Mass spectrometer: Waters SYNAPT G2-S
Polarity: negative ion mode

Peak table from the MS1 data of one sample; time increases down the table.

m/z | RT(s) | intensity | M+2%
887.547 | 744 | 3.0e2 | -
777.547 | 744 | 2.8e2 | -
748.506 | 745 | 5.0e2 | -
297.242 | 747 | 4.0e2 | -
699.498 | 748 | 4.1e2 | -
757.524 | 748 | 3.6e2 | -
841.508 | 748 | 3.5e2 | -
789.521 | 748 | 2.9e2 | -
498.261 | 750 | 6.3e2 | -
811.539 | 750 | 3.7e2 | -
842.461 | 750 | 3.6e2 | -
713.489 | 750 | 3.1e2 | -
719.493 | 750 | 3.1e2 | -
733.540 | 750 | 3.0e2 | -
467.313 | 751 | 3.8e2 | -
479.291 | 751 | 3.5e2 | -
788.522 | 752 | 1.0e3 | -
818.531 | 752 | 6.8e2 | -
805.585 | 752 | 5.8e2 | -
831.563 | 752 | 5.1e2 | -
720.468 | 752 | 4.7e2 | -
828.565 | 752 | 4.4e2 | -
723.489 | 752 | 4.4e2 | -
691.491 | 752 | 3.5e2 | -
786.501 | 752 | 3.3e2 | -
717.524 | 753 | 1.9e3 | 17
763.509 | 753 | 1.1e3 | -
723.501 | 753 | 6.5e2 | -
789.550 | 753 | 4.8e2 | -
712.528 | 753 | 3.9e2 | -
778.537 | 753 | 3.6e2 | -
820.583 | 753 | 3.4e2 | -
663.481 | 753 | 3.2e2 | -
744.524 | 753 | 2.8e2 | -
636.428 | 754 | 2.6e3 | 17
741.524 | 754 | 2.2e3 | -
599.501 | 754 | 1.1e3 | -
770.563 | 754 | 8.0e2 | -
781.557 | 754 | 7.5e2 | -
805.563 | 754 | 7.3e2 | -
